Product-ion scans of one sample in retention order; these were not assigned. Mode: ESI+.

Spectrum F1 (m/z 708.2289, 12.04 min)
| m/z | rel. int. |
|---|---|
| 705.472 | 5 |
| 665.455 | 8 |
| 664.456 | 25 |
| 663.453 | 74 |
| 608.399 | 11 |
| 607.388 | 29 |
| 553.338 | 5 |
| 552.333 | 19 |
| 551.325 | 74 |
| 496.267 | 37 |
| 495.265 | 100 |
| 440.206 | 9 |
| 439.202 | 28 |
| 437.188 | 4 |
| 383.140 | 6 |
| 363.172 | 7 |
| 265.961 | 4 |
| 226.954 | 5 |

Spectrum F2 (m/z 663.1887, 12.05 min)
| m/z | rel. int. |
|---|---|
| 661.465 | 100 |
| 607.388 | 13 |
| 607.324 | 5 |
| 552.332 | 12 |
| 551.323 | 7 |
| 550.351 | 14 |
| 549.337 | 21 |
| 497.270 | 7 |
| 496.269 | 14 |
| 495.266 | 38 |
| 440.207 | 10 |
| 439.206 | 29 |
| 437.228 | 7 |
| 419.201 | 5 |
| 384.153 | 7 |
| 383.139 | 5 |
| 377.188 | 7 |
| 362.921 | 12 |
| 327.087 | 8 |
| 226.953 | 16 |
| 225.075 | 9 |
| 204.088 | 5 |

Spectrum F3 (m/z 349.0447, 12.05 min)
| m/z | rel. int. |
|---|---|
| 347.312 | 50 |
| 347.242 | 52 |
| 347.203 | 44 |
| 347.170 | 100 |
| 347.132 | 41 |
| 291.714 | 49 |
| 227.193 | 44 |
| 218.175 | 44 |
| 215.066 | 34 |
| 211.061 | 40 |
| 177.108 | 44 |

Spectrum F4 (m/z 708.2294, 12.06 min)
| m/z | rel. int. |
|---|---|
| 665.463 | 10 |
| 664.459 | 38 |
| 663.455 | 89 |
| 608.394 | 5 |
| 607.389 | 22 |
| 552.333 | 16 |
| 551.329 | 46 |
| 497.272 | 5 |
| 496.268 | 32 |
| 495.266 | 100 |
| 440.207 | 8 |
| 439.202 | 21 |
| 383.139 | 5 |

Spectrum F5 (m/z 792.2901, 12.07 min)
| m/z | rel. int. |
|---|---|
| 728.473 | 9 |
| 727.459 | 19 |
| 709.372 | 16 |
| 685.429 | 15 |
| 591.526 | 16 |
| 486.904 | 9 |
| 466.329 | 8 |
| 464.294 | 8 |
| 463.775 | 14 |
| 463.278 | 20 |
| 362.922 | 14 |
| 237.222 | 11 |
| 226.954 | 34 |
| 209.042 | 8 |
| 207.148 | 10 |
| 158.965 | 14 |
| 136.114 | 22 |
| 132.110 | 8 |
| 130.161 | 100 |
| 127.115 | 10 |
| 127.090 | 9 |
| 125.108 | 10 |

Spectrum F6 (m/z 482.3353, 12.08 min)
| m/z | rel. int. |
|---|---|
| 480.719 | 11 |
| 480.515 | 100 |
| 480.341 | 14 |
| 479.524 | 10 |
| 446.748 | 13 |
| 442.295 | 17 |
| 441.298 | 54 |
| 417.264 | 12 |
| 329.244 | 12 |
| 309.325 | 12 |
| 258.278 | 11 |
| 256.297 | 12 |
| 256.261 | 18 |
| 255.288 | 10 |
| 254.288 | 12 |
| 229.111 | 10 |
| 226.262 | 11 |
| 219.061 | 10 |
| 212.237 | 11 |
| 209.039 | 15 |
| 197.113 | 11 |
| 180.066 | 10 |

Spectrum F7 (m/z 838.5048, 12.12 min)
| m/z | rel. int. |
|---|---|
| 835.539 | 8 |
| 783.565 | 5 |
| 771.486 | 8 |
| 702.860 | 16 |
| 685.434 | 8 |
| 671.428 | 6 |
| 634.874 | 9 |
| 566.887 | 15 |
| 501.324 | 6 |
| 430.925 | 11 |
| 362.930 | 8 |
| 346.167 | 11 |
| 228.951 | 5 |
| 226.952 | 29 |
| 178.157 | 6 |
| 176.145 | 9 |
| 175.127 | 5 |
| 175.085 | 5 |
| 174.082 | 7 |
| 173.078 | 100 |
| 171.066 | 6 |
| 158.966 | 8 |

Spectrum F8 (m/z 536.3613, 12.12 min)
| m/z | rel. int. |
|---|---|
| 534.845 | 46 |
| 534.293 | 58 |
| 533.448 | 63 |
| 533.359 | 80 |
| 471.792 | 95 |
| 469.246 | 51 |
| 423.478 | 53 |
| 409.177 | 47 |
| 364.704 | 47 |
| 332.131 | 46 |
| 326.345 | 86 |
| 319.804 | 46 |
| 284.299 | 80 |
| 271.323 | 50 |
| 266.285 | 46 |
| 265.957 | 100 |
| 226.947 | 84 |
| 204.080 | 46 |
| 197.975 | 46 |
| 154.069 | 46 |
| 138.138 | 51 |
| 135.010 | 45 |

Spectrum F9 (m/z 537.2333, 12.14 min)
| m/z | rel. int. |
|---|---|
| 535.456 | 39 |
| 535.319 | 55 |
| 535.270 | 29 |
| 534.838 | 24 |
| 534.571 | 29 |
| 534.360 | 46 |
| 493.573 | 34 |
| 492.543 | 34 |
| 481.262 | 27 |
| 401.935 | 27 |
| 336.930 | 55 |
| 309.236 | 41 |
| 284.293 | 100 |
| 282.314 | 33 |
| 270.307 | 38 |
| 268.305 | 26 |
| 265.963 | 73 |
| 256.255 | 25 |
| 243.090 | 27 |
| 226.953 | 29 |
| 177.113 | 26 |
| 142.057 | 27 |

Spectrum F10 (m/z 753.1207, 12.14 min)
| m/z | rel. int. |
|---|---|
| 751.592 | 9 |
| 751.482 | 14 |
| 750.509 | 11 |
| 750.403 | 9 |
| 712.377 | 18 |
| 711.377 | 84 |
| 710.377 | 79 |
| 709.376 | 100 |
| 687.444 | 15 |
| 686.433 | 39 |
| 685.433 | 81 |
| 684.445 | 11 |
| 683.447 | 9 |
| 680.800 | 8 |
| 654.320 | 9 |
| 631.406 | 8 |
| 622.439 | 7 |
| 294.940 | 7 |
| 276.956 | 7 |
| 226.949 | 17 |
| 173.147 | 8 |
| 94.063 | 13 |

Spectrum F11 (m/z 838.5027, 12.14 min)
| m/z | rel. int. |
|---|---|
| 783.565 | 7 |
| 782.549 | 10 |
| 772.727 | 6 |
| 772.487 | 6 |
| 771.481 | 11 |
| 702.864 | 11 |
| 675.736 | 6 |
| 634.873 | 9 |
| 567.892 | 6 |
| 566.885 | 24 |
| 556.369 | 5 |
| 520.816 | 7 |
| 498.898 | 5 |
| 430.910 | 16 |
| 362.925 | 12 |
| 346.158 | 9 |
| 226.951 | 58 |
| 180.153 | 6 |
| 174.079 | 14 |
| 173.078 | 100 |
| 162.072 | 6 |
| 158.965 | 12 |

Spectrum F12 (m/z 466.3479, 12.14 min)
| m/z | rel. int. |
|---|---|
| 464.779 | 44 |
| 464.519 | 66 |
| 464.297 | 41 |
| 463.771 | 77 |
| 463.299 | 88 |
| 463.220 | 43 |
| 427.286 | 37 |
| 400.319 | 37 |
| 383.170 | 34 |
| 377.187 | 34 |
| 362.919 | 36 |
| 359.190 | 36 |
| 337.158 | 42 |
| 270.307 | 33 |
| 265.959 | 100 |
| 261.138 | 43 |
| 241.268 | 33 |
| 226.951 | 76 |
| 217.164 | 43 |
| 203.142 | 37 |
| 197.973 | 41 |
| 158.963 | 40 |

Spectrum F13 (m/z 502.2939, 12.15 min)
| m/z | rel. int. |
|---|---|
| 500.792 | 22 |
| 500.515 | 81 |
| 500.258 | 17 |
| 499.573 | 20 |
| 437.235 | 56 |
| 436.225 | 17 |
| 430.922 | 18 |
| 364.931 | 16 |
| 364.074 | 17 |
| 363.932 | 16 |
| 362.920 | 20 |
| 321.863 | 17 |
| 282.291 | 17 |
| 265.961 | 19 |
| 254.283 | 23 |
| 252.879 | 16 |
| 232.979 | 18 |
| 231.103 | 18 |
| 226.953 | 100 |
| 159.981 | 18 |
| 158.967 | 34 |
| 150.129 | 19 |

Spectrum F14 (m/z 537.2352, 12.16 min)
| m/z | rel. int. |
|---|---|
| 535.428 | 49 |
| 535.316 | 89 |
| 535.156 | 42 |
| 534.347 | 53 |
| 494.524 | 57 |
| 473.323 | 34 |
| 458.942 | 39 |
| 430.917 | 41 |
| 359.130 | 35 |
| 336.921 | 45 |
| 309.235 | 97 |
| 296.334 | 34 |
| 284.294 | 47 |
| 268.960 | 39 |
| 268.303 | 35 |
| 265.959 | 86 |
| 262.795 | 37 |
| 256.290 | 34 |
| 226.951 | 100 |
| 199.061 | 45 |
| 129.989 | 51 |
| 125.112 | 34 |

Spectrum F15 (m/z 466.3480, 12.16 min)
| m/z | rel. int. |
|---|---|
| 464.522 | 29 |
| 464.283 | 24 |
| 463.774 | 59 |
| 463.279 | 100 |
| 462.497 | 22 |
| 430.909 | 22 |
| 419.301 | 23 |
| 397.839 | 21 |
| 275.158 | 21 |
| 265.959 | 34 |
| 245.111 | 29 |
| 245.070 | 26 |
| 245.023 | 23 |
| 233.910 | 21 |
| 226.951 | 49 |
| 197.968 | 22 |
| 186.097 | 30 |
| 184.896 | 23 |
| 175.965 | 21 |
| 163.001 | 24 |
| 158.971 | 26 |
| 129.993 | 29 |

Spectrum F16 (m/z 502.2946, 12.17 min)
| m/z | rel. int. |
|---|---|
| 500.518 | 91 |
| 499.360 | 22 |
| 458.943 | 23 |
| 457.277 | 40 |
| 437.270 | 21 |
| 437.232 | 78 |
| 377.156 | 24 |
| 363.917 | 24 |
| 362.925 | 37 |
| 360.210 | 25 |
| 333.121 | 23 |
| 295.971 | 25 |
| 293.171 | 22 |
| 285.870 | 22 |
| 268.305 | 26 |
| 252.889 | 25 |
| 227.957 | 23 |
| 226.952 | 100 |
| 217.105 | 22 |
| 158.963 | 22 |
| 156.036 | 22 |
| 90.976 | 21 |

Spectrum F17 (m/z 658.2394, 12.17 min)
| m/z | rel. int. |
|---|---|
| 656.484 | 22 |
| 655.502 | 11 |
| 655.405 | 17 |
| 602.448 | 13 |
| 601.448 | 44 |
| 579.460 | 11 |
| 549.340 | 30 |
| 547.382 | 16 |
| 546.370 | 30 |
| 495.272 | 10 |
| 489.319 | 26 |
| 467.338 | 10 |
| 439.201 | 15 |
| 437.215 | 13 |
| 434.248 | 23 |
| 383.131 | 11 |
| 378.180 | 10 |
| 225.078 | 100 |
| 207.064 | 39 |
| 179.075 | 12 |
| 156.960 | 11 |
| 151.075 | 14 |

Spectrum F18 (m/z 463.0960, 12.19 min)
| m/z | rel. int. |
|---|---|
| 461.292 | 33 |
| 461.235 | 39 |
| 460.794 | 30 |
| 419.310 | 33 |
| 415.326 | 35 |
| 394.283 | 29 |
| 393.211 | 89 |
| 371.255 | 32 |
| 347.260 | 32 |
| 338.132 | 30 |
| 326.874 | 57 |
| 325.053 | 36 |
| 305.094 | 35 |
| 271.152 | 29 |
| 242.281 | 32 |
| 226.949 | 100 |
| 193.137 | 39 |
| 189.128 | 43 |
| 189.065 | 35 |
| 186.092 | 45 |
| 158.964 | 50 |
| 135.082 | 42 |

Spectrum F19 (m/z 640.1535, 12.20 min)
| m/z | rel. int. |
|---|---|
| 638.607 | 64 |
| 638.404 | 83 |
| 637.383 | 69 |
| 637.284 | 72 |
| 573.012 | 43 |
| 572.511 | 55 |
| 569.312 | 45 |
| 555.203 | 58 |
| 520.577 | 74 |
| 332.229 | 41 |
| 311.253 | 51 |
| 298.975 | 40 |
| 284.265 | 45 |
| 270.974 | 45 |
| 265.201 | 43 |
| 250.890 | 43 |
| 247.094 | 54 |
| 243.947 | 43 |
| 230.112 | 42 |
| 226.948 | 100 |
| 188.991 | 42 |
| 186.089 | 48 |

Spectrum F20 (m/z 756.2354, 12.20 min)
| m/z | rel. int. |
|---|---|
| 754.572 | 22 |
| 754.501 | 19 |
| 754.176 | 18 |
| 753.493 | 30 |
| 712.381 | 19 |
| 711.381 | 40 |
| 710.383 | 24 |
| 698.531 | 26 |
| 697.519 | 37 |
| 696.506 | 34 |
| 686.440 | 19 |
| 685.456 | 26 |
| 644.413 | 33 |
| 585.393 | 35 |
| 584.391 | 31 |
| 472.262 | 31 |
| 321.152 | 30 |
| 320.148 | 100 |
| 302.142 | 22 |
| 275.148 | 20 |
| 246.154 | 32 |
| 226.950 | 52 |

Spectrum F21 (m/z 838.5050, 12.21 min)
| m/z | rel. int. |
|---|---|
| 782.547 | 9 |
| 773.497 | 6 |
| 771.477 | 8 |
| 770.843 | 6 |
| 703.873 | 9 |
| 702.861 | 17 |
| 634.883 | 9 |
| 579.117 | 6 |
| 567.476 | 6 |
| 566.887 | 30 |
| 498.902 | 17 |
| 441.306 | 6 |
| 430.907 | 11 |
| 362.926 | 20 |
| 294.935 | 13 |
| 226.951 | 100 |
| 209.044 | 7 |
| 197.976 | 6 |
| 173.080 | 31 |
| 158.965 | 14 |
| 136.111 | 6 |
| 130.016 | 6 |

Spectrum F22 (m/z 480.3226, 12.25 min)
| m/z | rel. int. |
|---|---|
| 477.793 | 11 |
| 477.222 | 17 |
| 465.521 | 28 |
| 464.514 | 30 |
| 441.295 | 62 |
| 392.033 | 12 |
| 326.343 | 14 |
| 284.292 | 14 |
| 282.329 | 12 |
| 258.280 | 28 |
| 257.267 | 24 |
| 256.263 | 100 |
| 254.283 | 58 |
| 243.941 | 12 |
| 240.271 | 12 |
| 229.240 | 21 |
| 228.231 | 39 |
| 226.953 | 13 |
| 158.155 | 12 |
| 141.127 | 14 |
| 102.090 | 16 |
| 84.911 | 11 |

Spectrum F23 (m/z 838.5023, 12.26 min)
| m/z | rel. int. |
|---|---|
| 771.544 | 10 |
| 771.482 | 14 |
| 770.854 | 12 |
| 756.548 | 10 |
| 703.854 | 18 |
| 702.861 | 15 |
| 634.874 | 21 |
| 566.884 | 37 |
| 549.416 | 8 |
| 498.899 | 15 |
| 466.533 | 10 |
| 430.907 | 22 |
| 422.232 | 9 |
| 362.925 | 29 |
| 361.162 | 8 |
| 328.189 | 8 |
| 265.958 | 11 |
| 256.991 | 10 |
| 227.954 | 13 |
| 226.951 | 100 |
| 167.163 | 10 |
| 76.040 | 9 |

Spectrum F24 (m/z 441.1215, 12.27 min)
| m/z | rel. int. |
|---|---|
| 439.386 | 21 |
| 439.333 | 33 |
| 439.248 | 19 |
| 438.501 | 41 |
| 438.240 | 100 |
| 422.441 | 24 |
| 408.459 | 24 |
| 406.214 | 28 |
| 399.250 | 27 |
| 397.438 | 30 |
| 373.232 | 21 |
| 373.147 | 20 |
| 371.159 | 27 |
| 356.217 | 29 |
| 315.159 | 25 |
| 302.685 | 19 |
| 287.177 | 22 |
| 275.115 | 31 |
| 269.300 | 21 |
| 261.097 | 22 |
| 155.073 | 22 |
| 105.072 | 24 |

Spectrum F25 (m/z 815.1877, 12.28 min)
| m/z | rel. int. |
|---|---|
| 813.669 | 27 |
| 813.571 | 27 |
| 746.673 | 19 |
| 557.431 | 22 |
| 544.978 | 21 |
| 536.298 | 21 |
| 522.596 | 20 |
| 508.545 | 20 |
| 362.924 | 31 |
| 333.197 | 20 |
| 299.140 | 21 |
| 243.937 | 26 |
| 242.925 | 19 |
| 226.952 | 55 |
| 210.148 | 19 |
| 200.952 | 19 |
| 200.160 | 19 |
| 151.133 | 36 |
| 150.127 | 100 |
| 134.098 | 21 |
| 122.092 | 38 |
| 92.920 | 19 |

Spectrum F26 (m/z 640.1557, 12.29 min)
| m/z | rel. int. |
|---|---|
| 638.598 | 63 |
| 638.338 | 39 |
| 635.917 | 39 |
| 617.404 | 43 |
| 575.496 | 49 |
| 575.147 | 42 |
| 569.317 | 57 |
| 554.301 | 43 |
| 551.297 | 40 |
| 537.437 | 39 |
| 498.900 | 48 |
| 469.920 | 43 |
| 283.264 | 75 |
| 282.307 | 38 |
| 265.967 | 38 |
| 242.045 | 41 |
| 232.985 | 54 |
| 229.077 | 42 |
| 226.952 | 100 |
| 149.014 | 40 |
| 130.158 | 43 |
| 122.094 | 46 |

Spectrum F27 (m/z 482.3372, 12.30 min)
| m/z | rel. int. |
|---|---|
| 480.515 | 100 |
| 464.517 | 5 |
| 442.298 | 5 |
| 441.299 | 6 |
| 256.265 | 12 |
| 254.283 | 10 |

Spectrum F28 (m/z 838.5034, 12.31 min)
| m/z | rel. int. |
|---|---|
| 830.032 | 8 |
| 776.424 | 8 |
| 771.491 | 15 |
| 770.849 | 11 |
| 702.868 | 14 |
| 635.882 | 7 |
| 634.877 | 16 |
| 627.590 | 9 |
| 567.887 | 8 |
| 566.889 | 38 |
| 537.449 | 9 |
| 498.897 | 9 |
| 430.912 | 16 |
| 411.244 | 9 |
| 362.924 | 11 |
| 352.180 | 8 |
| 319.224 | 8 |
| 303.192 | 9 |
| 265.963 | 9 |
| 226.952 | 100 |
| 158.965 | 19 |
| 90.029 | 8 |

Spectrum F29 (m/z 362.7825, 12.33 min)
| m/z | rel. int. |
|---|---|
| 361.238 | 17 |
| 361.149 | 32 |
| 361.114 | 5 |
| 360.365 | 8 |
| 360.181 | 7 |
| 360.131 | 8 |
| 305.158 | 28 |
| 266.986 | 7 |
| 237.123 | 9 |
| 226.951 | 73 |
| 211.208 | 10 |
| 175.098 | 8 |
| 159.967 | 11 |
| 158.964 | 100 |
| 129.986 | 9 |
| 94.953 | 8 |

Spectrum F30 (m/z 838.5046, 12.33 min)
| m/z | rel. int. |
|---|---|
| 772.486 | 15 |
| 771.489 | 22 |
| 770.855 | 16 |
| 704.885 | 9 |
| 702.862 | 40 |
| 634.877 | 21 |
| 566.883 | 22 |
| 522.592 | 13 |
| 498.902 | 17 |
| 430.910 | 38 |
| 362.928 | 18 |
| 323.225 | 10 |
| 303.156 | 9 |
| 294.942 | 9 |
| 292.204 | 11 |
| 291.201 | 9 |
| 279.153 | 10 |
| 226.952 | 100 |
| 207.118 | 9 |
| 181.044 | 10 |
| 158.965 | 16 |
| 90.976 | 10 |

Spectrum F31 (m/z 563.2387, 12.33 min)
| m/z | rel. int. |
|---|---|
| 561.398 | 53 |
| 561.326 | 21 |
| 560.527 | 28 |
| 560.473 | 15 |
| 529.316 | 13 |
| 528.808 | 12 |
| 522.564 | 20 |
| 520.583 | 18 |
| 490.523 | 15 |
| 430.911 | 62 |
| 362.926 | 100 |
| 294.936 | 19 |
| 287.257 | 21 |
| 226.951 | 71 |
| 212.108 | 15 |
| 205.204 | 20 |
| 203.917 | 12 |
| 198.007 | 13 |
| 160.140 | 13 |
| 159.136 | 15 |
| 158.961 | 34 |
| 155.108 | 13 |

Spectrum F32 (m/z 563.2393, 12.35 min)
| m/z | rel. int. |
|---|---|
| 561.451 | 16 |
| 561.394 | 70 |
| 561.322 | 42 |
| 560.429 | 31 |
| 523.555 | 17 |
| 522.559 | 40 |
| 520.584 | 22 |
| 515.325 | 18 |
| 486.433 | 15 |
| 430.912 | 72 |
| 411.264 | 15 |
| 363.922 | 16 |
| 362.929 | 100 |
| 330.847 | 18 |
| 294.944 | 32 |
| 284.306 | 16 |
| 251.206 | 15 |
| 244.924 | 16 |
| 226.951 | 93 |
| 200.068 | 16 |
| 186.092 | 15 |
| 158.963 | 59 |

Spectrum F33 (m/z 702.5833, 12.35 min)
| m/z | rel. int. |
|---|---|
| 699.623 | 9 |
| 653.757 | 6 |
| 639.406 | 9 |
| 633.286 | 6 |
| 567.883 | 12 |
| 566.889 | 19 |
| 498.898 | 18 |
| 472.900 | 6 |
| 431.916 | 7 |
| 430.916 | 55 |
| 369.256 | 6 |
| 362.928 | 17 |
| 295.062 | 7 |
| 280.046 | 7 |
| 271.083 | 6 |
| 227.957 | 11 |
| 226.953 | 100 |
| 209.056 | 6 |
| 177.108 | 7 |
| 164.009 | 7 |
| 158.965 | 24 |
| 111.118 | 7 |

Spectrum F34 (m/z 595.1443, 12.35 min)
| m/z | rel. int. |
|---|---|
| 593.513 | 19 |
| 593.365 | 22 |
| 554.420 | 15 |
| 525.286 | 100 |
| 503.327 | 16 |
| 492.546 | 21 |
| 465.516 | 14 |
| 458.944 | 16 |
| 423.215 | 16 |
| 406.953 | 16 |
| 381.117 | 14 |
| 319.224 | 15 |
| 315.162 | 15 |
| 300.312 | 17 |
| 294.945 | 14 |
| 271.037 | 17 |
| 269.211 | 20 |
| 251.209 | 17 |
| 243.124 | 15 |
| 226.951 | 59 |
| 205.190 | 14 |
| 90.976 | 17 |

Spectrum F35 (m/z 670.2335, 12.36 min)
| m/z | rel. int. |
|---|---|
| 668.662 | 28 |
| 668.594 | 21 |
| 668.405 | 26 |
| 667.404 | 44 |
| 634.865 | 29 |
| 559.381 | 22 |
| 558.378 | 100 |
| 464.883 | 19 |
| 446.252 | 35 |
| 430.912 | 61 |
| 401.941 | 23 |
| 362.923 | 42 |
| 319.235 | 21 |
| 294.936 | 32 |
| 283.262 | 43 |
| 265.966 | 46 |
| 228.951 | 18 |
| 226.951 | 99 |
| 197.975 | 24 |
| 158.963 | 32 |
| 150.124 | 29 |
| 135.116 | 18 |

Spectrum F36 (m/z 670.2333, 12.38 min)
| m/z | rel. int. |
|---|---|
| 668.407 | 31 |
| 667.683 | 20 |
| 667.618 | 30 |
| 667.399 | 35 |
| 560.389 | 27 |
| 559.377 | 28 |
| 558.380 | 80 |
| 538.608 | 20 |
| 447.251 | 30 |
| 446.253 | 40 |
| 430.913 | 27 |
| 428.246 | 19 |
| 401.934 | 28 |
| 384.361 | 22 |
| 379.329 | 21 |
| 362.924 | 41 |
| 335.124 | 29 |
| 234.177 | 21 |
| 230.088 | 19 |
| 226.952 | 100 |
| 158.965 | 51 |
| 135.006 | 36 |

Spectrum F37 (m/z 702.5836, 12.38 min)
| m/z | rel. int. |
|---|---|
| 699.988 | 9 |
| 639.402 | 11 |
| 634.867 | 7 |
| 632.513 | 7 |
| 631.488 | 14 |
| 624.867 | 7 |
| 566.886 | 14 |
| 498.901 | 25 |
| 497.940 | 8 |
| 469.907 | 7 |
| 431.924 | 12 |
| 430.915 | 87 |
| 378.922 | 7 |
| 362.966 | 8 |
| 362.927 | 32 |
| 320.242 | 10 |
| 287.067 | 8 |
| 235.105 | 7 |
| 226.953 | 100 |
| 196.139 | 7 |
| 158.966 | 29 |
| 122.096 | 8 |

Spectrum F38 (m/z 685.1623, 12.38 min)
| m/z | rel. int. |
|---|---|
| 683.643 | 10 |
| 683.437 | 100 |
| 683.355 | 8 |
| 681.341 | 7 |
| 523.597 | 8 |
| 516.002 | 9 |
| 489.829 | 9 |
| 456.858 | 7 |
| 444.232 | 8 |
| 439.250 | 8 |
| 401.943 | 7 |
| 372.054 | 8 |
| 304.969 | 7 |
| 257.107 | 7 |
| 256.941 | 8 |
| 239.955 | 7 |
| 226.952 | 14 |
| 226.046 | 7 |
| 171.064 | 12 |
| 150.135 | 8 |
| 132.083 | 8 |
| 129.973 | 8 |

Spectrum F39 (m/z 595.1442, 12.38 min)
| m/z | rel. int. |
|---|---|
| 593.500 | 37 |
| 593.331 | 32 |
| 591.966 | 36 |
| 542.921 | 31 |
| 538.587 | 38 |
| 526.287 | 29 |
| 525.284 | 100 |
| 520.584 | 36 |
| 469.255 | 36 |
| 460.869 | 31 |
| 451.171 | 38 |
| 362.935 | 56 |
| 359.294 | 31 |
| 282.325 | 53 |
| 259.099 | 30 |
| 251.995 | 38 |
| 209.123 | 33 |
| 155.069 | 31 |
| 151.151 | 32 |
| 125.063 | 35 |
| 113.130 | 30 |
| 109.070 | 29 |

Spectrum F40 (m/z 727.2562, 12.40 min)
| m/z | rel. int. |
|---|---|
| 686.442 | 23 |
| 685.437 | 60 |
| 682.547 | 11 |
| 681.538 | 16 |
| 663.425 | 13 |
| 575.430 | 17 |
| 554.414 | 11 |
| 457.332 | 16 |
| 444.316 | 17 |
| 440.356 | 13 |
| 429.329 | 11 |
| 413.334 | 11 |
| 412.332 | 21 |
| 397.347 | 18 |
| 397.307 | 62 |
| 292.195 | 12 |
| 291.193 | 36 |
| 252.880 | 15 |
| 235.131 | 100 |
| 226.954 | 21 |
| 173.079 | 20 |
| 123.097 | 10 |

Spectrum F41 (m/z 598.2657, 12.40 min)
| m/z | rel. int. |
|---|---|
| 596.637 | 16 |
| 596.384 | 40 |
| 595.658 | 16 |
| 595.383 | 100 |
| 594.653 | 15 |
| 543.031 | 12 |
| 423.310 | 11 |
| 401.404 | 11 |
| 362.923 | 24 |
| 357.139 | 11 |
| 349.951 | 11 |
| 294.937 | 15 |
| 259.079 | 11 |
| 227.959 | 13 |
| 226.951 | 80 |
| 215.134 | 12 |
| 199.061 | 21 |
| 189.090 | 14 |
| 181.049 | 40 |
| 158.966 | 21 |
| 122.098 | 32 |
| 88.924 | 12 |

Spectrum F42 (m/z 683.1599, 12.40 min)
| m/z | rel. int. |
|---|---|
| 681.413 | 67 |
| 596.443 | 57 |
| 555.428 | 53 |
| 448.916 | 46 |
| 447.902 | 71 |
| 430.912 | 48 |
| 383.156 | 48 |
| 379.917 | 49 |
| 375.204 | 51 |
| 332.178 | 53 |
| 331.193 | 55 |
| 314.968 | 49 |
| 283.262 | 53 |
| 227.953 | 53 |
| 226.951 | 74 |
| 204.139 | 52 |
| 200.110 | 49 |
| 184.894 | 49 |
| 158.964 | 100 |
| 150.126 | 75 |
| 130.160 | 46 |
| 124.088 | 61 |

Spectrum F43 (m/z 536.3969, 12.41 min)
| m/z | rel. int. |
|---|---|
| 534.565 | 100 |
| 534.372 | 40 |
| 533.580 | 57 |
| 533.497 | 31 |
| 533.364 | 56 |
| 492.553 | 50 |
| 482.526 | 31 |
| 471.910 | 33 |
| 471.274 | 30 |
| 339.164 | 35 |
| 333.965 | 43 |
| 310.320 | 32 |
| 309.328 | 31 |
| 284.295 | 36 |
| 282.312 | 36 |
| 265.962 | 97 |
| 240.272 | 31 |
| 227.954 | 33 |
| 226.953 | 54 |
| 122.096 | 34 |
| 111.040 | 31 |
| 64.904 | 35 |

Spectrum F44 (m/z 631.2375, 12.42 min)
| m/z | rel. int. |
|---|---|
| 629.477 | 13 |
| 629.371 | 11 |
| 628.487 | 12 |
| 628.411 | 9 |
| 627.542 | 10 |
| 627.451 | 8 |
| 576.537 | 9 |
| 567.880 | 8 |
| 567.517 | 8 |
| 563.432 | 10 |
| 498.902 | 38 |
| 430.910 | 71 |
| 362.927 | 66 |
| 350.201 | 10 |
| 320.230 | 9 |
| 319.230 | 8 |
| 265.976 | 8 |
| 226.951 | 100 |
| 211.098 | 8 |
| 158.962 | 24 |
| 151.074 | 10 |
| 122.095 | 10 |

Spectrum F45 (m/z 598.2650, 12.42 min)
| m/z | rel. int. |
|---|---|
| 596.643 | 18 |
| 596.384 | 43 |
| 595.848 | 9 |
| 595.630 | 9 |
| 595.379 | 100 |
| 558.338 | 14 |
| 492.551 | 11 |
| 463.216 | 10 |
| 441.316 | 12 |
| 362.928 | 20 |
| 311.180 | 15 |
| 294.942 | 9 |
| 243.938 | 12 |
| 226.951 | 17 |
| 213.179 | 10 |
| 199.059 | 24 |
| 181.047 | 26 |
| 175.957 | 9 |
| 158.961 | 16 |
| 123.105 | 10 |
| 122.096 | 9 |
| 107.073 | 10 |

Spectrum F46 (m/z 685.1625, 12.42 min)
| m/z | rel. int. |
|---|---|
| 683.619 | 9 |
| 683.431 | 100 |
| 603.460 | 10 |
| 527.281 | 9 |
| 502.553 | 10 |
| 496.269 | 8 |
| 466.546 | 8 |
| 362.925 | 14 |
| 325.056 | 11 |
| 311.288 | 13 |
| 271.106 | 10 |
| 265.961 | 17 |
| 260.076 | 8 |
| 227.946 | 8 |
| 226.951 | 40 |
| 221.147 | 9 |
| 189.087 | 8 |
| 187.920 | 8 |
| 175.950 | 12 |
| 158.963 | 12 |
| 150.129 | 12 |
| 130.158 | 11 |

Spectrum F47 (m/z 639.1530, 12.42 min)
| m/z | rel. int. |
|---|---|
| 637.404 | 45 |
| 635.514 | 33 |
| 607.881 | 24 |
| 575.495 | 23 |
| 575.422 | 100 |
| 571.505 | 24 |
| 516.289 | 23 |
| 506.989 | 20 |
| 494.290 | 21 |
| 469.956 | 23 |
| 469.922 | 22 |
| 364.944 | 25 |
| 363.930 | 38 |
| 362.927 | 30 |
| 285.292 | 23 |
| 283.256 | 48 |
| 282.957 | 21 |
| 232.913 | 22 |
| 226.951 | 49 |
| 214.157 | 24 |
| 161.032 | 20 |
| 158.094 | 20 |

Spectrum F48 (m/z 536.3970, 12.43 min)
| m/z | rel. int. |
|---|---|
| 534.559 | 76 |
| 534.351 | 56 |
| 533.580 | 100 |
| 533.453 | 48 |
| 493.560 | 75 |
| 492.549 | 63 |
| 453.782 | 41 |
| 409.796 | 42 |
| 401.935 | 43 |
| 366.130 | 54 |
| 285.296 | 42 |
| 284.336 | 98 |
| 282.318 | 44 |
| 282.274 | 49 |
| 279.230 | 44 |
| 270.321 | 69 |
| 265.959 | 98 |
| 258.109 | 43 |
| 226.951 | 67 |
| 200.952 | 47 |
| 158.964 | 50 |
| 150.132 | 53 |

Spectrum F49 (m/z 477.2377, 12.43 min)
| m/z | rel. int. |
|---|---|
| 475.303 | 64 |
| 475.209 | 55 |
| 475.178 | 48 |
| 475.122 | 44 |
| 454.918 | 44 |
| 434.266 | 63 |
| 433.416 | 56 |
| 409.151 | 44 |
| 400.188 | 44 |
| 339.989 | 45 |
| 303.153 | 43 |
| 284.301 | 44 |
| 275.164 | 56 |
| 256.263 | 87 |
| 254.284 | 43 |
| 254.147 | 55 |
| 245.154 | 67 |
| 228.259 | 60 |
| 228.230 | 100 |
| 205.132 | 48 |
| 158.973 | 47 |
| 121.097 | 56 |

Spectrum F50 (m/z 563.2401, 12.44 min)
| m/z | rel. int. |
|---|---|
| 561.604 | 9 |
| 561.398 | 20 |
| 561.321 | 17 |
| 560.557 | 9 |
| 534.568 | 8 |
| 522.547 | 16 |
| 469.344 | 12 |
| 440.185 | 9 |
| 430.917 | 30 |
| 428.286 | 8 |
| 381.338 | 8 |
| 363.967 | 9 |
| 362.925 | 100 |
| 352.139 | 9 |
| 310.316 | 9 |
| 305.211 | 8 |
| 294.936 | 22 |
| 265.240 | 11 |
| 226.953 | 67 |
| 158.962 | 29 |
| 152.047 | 10 |
| 144.076 | 9 |

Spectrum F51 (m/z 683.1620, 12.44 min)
| m/z | rel. int. |
|---|---|
| 679.411 | 55 |
| 663.462 | 41 |
| 614.341 | 37 |
| 613.340 | 43 |
| 611.338 | 33 |
| 354.308 | 37 |
| 325.304 | 42 |
| 317.246 | 35 |
| 311.294 | 47 |
| 296.986 | 34 |
| 284.301 | 40 |
| 243.945 | 39 |
| 242.922 | 36 |
| 227.958 | 33 |
| 226.951 | 100 |
| 207.099 | 33 |
| 165.050 | 32 |
| 161.091 | 38 |
| 158.962 | 47 |
| 150.127 | 32 |
| 147.119 | 44 |
| 140.957 | 35 |

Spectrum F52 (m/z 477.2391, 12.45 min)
| m/z | rel. int. |
|---|---|
| 475.360 | 59 |
| 475.298 | 71 |
| 420.215 | 60 |
| 405.136 | 63 |
| 384.180 | 50 |
| 362.874 | 54 |
| 355.174 | 82 |
| 347.086 | 66 |
| 257.266 | 54 |
| 256.259 | 71 |
| 244.121 | 60 |
| 242.925 | 54 |
| 228.229 | 100 |
| 226.955 | 60 |
| 199.092 | 61 |
| 196.997 | 59 |
| 180.961 | 57 |
| 173.118 | 60 |
| 150.127 | 56 |
| 141.127 | 49 |
| 133.015 | 56 |
| 116.053 | 52 |

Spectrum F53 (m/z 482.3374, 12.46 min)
| m/z | rel. int. |
|---|---|
| 480.515 | 100 |
| 477.429 | 5 |
| 466.529 | 6 |
| 465.523 | 10 |
| 464.518 | 11 |
| 442.301 | 5 |
| 441.300 | 15 |
| 258.277 | 8 |
| 257.268 | 9 |
| 256.267 | 7 |
| 255.286 | 10 |
| 254.284 | 24 |
| 230.243 | 4 |

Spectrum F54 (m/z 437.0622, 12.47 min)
| m/z | rel. int. |
|---|---|
| 435.450 | 40 |
| 435.290 | 33 |
| 435.214 | 39 |
| 434.289 | 100 |
| 417.264 | 41 |
| 393.221 | 36 |
| 393.126 | 36 |
| 371.162 | 36 |
| 369.957 | 43 |
| 353.291 | 33 |
| 353.089 | 35 |
| 320.858 | 49 |
| 302.981 | 38 |
| 227.962 | 32 |
| 201.072 | 35 |
| 184.894 | 45 |

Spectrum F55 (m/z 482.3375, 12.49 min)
| m/z | rel. int. |
|---|---|
| 480.514 | 100 |
| 465.519 | 10 |
| 464.520 | 13 |
| 441.295 | 10 |
| 282.316 | 5 |
| 258.281 | 11 |
| 256.262 | 9 |
| 255.288 | 6 |
| 254.286 | 23 |
| 228.232 | 4 |

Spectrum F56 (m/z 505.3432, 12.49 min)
| m/z | rel. int. |
|---|---|
| 503.501 | 38 |
| 503.445 | 33 |
| 503.406 | 26 |
| 503.279 | 37 |
| 502.499 | 100 |
| 502.284 | 16 |
| 496.303 | 13 |
| 459.290 | 13 |
| 441.301 | 15 |
| 437.231 | 19 |
| 434.222 | 13 |
| 399.239 | 15 |
| 389.081 | 14 |
| 381.192 | 14 |
| 353.235 | 15 |
| 296.315 | 13 |
| 284.299 | 13 |
| 256.257 | 18 |
| 254.285 | 17 |
| 227.269 | 15 |
| 218.090 | 13 |
| 108.084 | 18 |

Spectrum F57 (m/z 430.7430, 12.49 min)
| m/z | rel. int. |
|---|---|
| 429.161 | 6 |
| 428.255 | 6 |
| 427.300 | 5 |
| 427.246 | 6 |
| 415.252 | 12 |
| 369.154 | 7 |
| 365.199 | 5 |
| 362.935 | 6 |
| 312.308 | 6 |
| 311.296 | 6 |
| 240.269 | 6 |
| 237.127 | 6 |
| 229.000 | 6 |
| 228.952 | 6 |
| 227.958 | 11 |
| 226.954 | 100 |
| 215.131 | 6 |
| 164.147 | 8 |
| 160.130 | 5 |
| 158.967 | 10 |
| 149.023 | 5 |
| 105.948 | 10 |

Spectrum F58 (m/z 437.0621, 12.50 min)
| m/z | rel. int. |
|---|---|
| 435.438 | 57 |
| 435.293 | 97 |
| 435.250 | 91 |
| 435.219 | 63 |
| 434.334 | 54 |
| 434.286 | 97 |
| 404.317 | 60 |
| 374.264 | 55 |
| 372.169 | 63 |
| 371.177 | 48 |
| 359.241 | 69 |
| 356.752 | 54 |
| 320.877 | 75 |
| 271.074 | 55 |
| 261.952 | 55 |
| 257.066 | 100 |
| 216.090 | 64 |
| 184.883 | 52 |
| 182.184 | 54 |
| 145.108 | 67 |
| 144.098 | 52 |
| 135.003 | 55 |

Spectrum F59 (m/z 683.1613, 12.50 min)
| m/z | rel. int. |
|---|---|
| 681.634 | 74 |
| 681.545 | 66 |
| 651.400 | 82 |
| 637.637 | 77 |
| 614.355 | 100 |
| 613.354 | 84 |
| 598.326 | 74 |
| 523.579 | 73 |
| 495.270 | 66 |
| 420.825 | 69 |
| 396.256 | 69 |
| 379.920 | 66 |
| 377.123 | 71 |
| 362.944 | 84 |
| 359.260 | 82 |
| 356.069 | 69 |
| 320.089 | 68 |
| 275.162 | 84 |
| 253.077 | 71 |
| 216.096 | 73 |
| 150.125 | 71 |
| 135.001 | 69 |

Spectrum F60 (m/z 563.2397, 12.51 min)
| m/z | rel. int. |
|---|---|
| 561.394 | 51 |
| 561.317 | 25 |
| 560.502 | 17 |
| 547.353 | 16 |
| 526.926 | 16 |
| 522.622 | 17 |
| 522.559 | 23 |
| 515.311 | 23 |
| 510.559 | 33 |
| 498.900 | 16 |
| 440.147 | 16 |
| 430.918 | 35 |
| 427.319 | 18 |
| 362.925 | 92 |
| 361.288 | 16 |
| 319.228 | 19 |
| 294.937 | 24 |
| 270.216 | 17 |
| 255.291 | 17 |
| 226.951 | 100 |
| 158.966 | 59 |
| 150.131 | 22 |

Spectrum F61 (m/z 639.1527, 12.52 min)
| m/z | rel. int. |
|---|---|
| 636.380 | 41 |
| 635.356 | 42 |
| 609.353 | 57 |
| 569.305 | 100 |
| 555.362 | 38 |
| 555.306 | 35 |
| 500.901 | 34 |
| 471.287 | 46 |
| 430.919 | 40 |
| 386.224 | 39 |
| 363.926 | 90 |
| 362.925 | 96 |
| 313.176 | 38 |
| 259.079 | 43 |
| 247.244 | 38 |
| 227.959 | 36 |
| 226.947 | 57 |
| 216.198 | 37 |
| 158.966 | 38 |
| 136.108 | 36 |
| 122.101 | 34 |
| 111.042 | 47 |

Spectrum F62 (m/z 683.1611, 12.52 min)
| m/z | rel. int. |
|---|---|
| 679.566 | 41 |
| 679.433 | 46 |
| 644.125 | 39 |
| 635.382 | 43 |
| 613.353 | 44 |
| 520.586 | 50 |
| 492.536 | 59 |
| 379.917 | 42 |
| 365.008 | 39 |
| 352.902 | 53 |
| 336.943 | 39 |
| 328.195 | 75 |
| 327.196 | 49 |
| 307.267 | 43 |
| 284.265 | 40 |
| 283.262 | 44 |
| 276.087 | 44 |
| 252.887 | 39 |
| 226.949 | 100 |
| 205.085 | 49 |
| 189.095 | 45 |
| 185.118 | 50 |

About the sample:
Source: Cyanobacteria
Instrument: maXis
Preparation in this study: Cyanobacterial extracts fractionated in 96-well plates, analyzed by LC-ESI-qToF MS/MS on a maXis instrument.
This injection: method: LC-ESI-qToF MS/MS, maXis
Dataset: Cyanobacteria
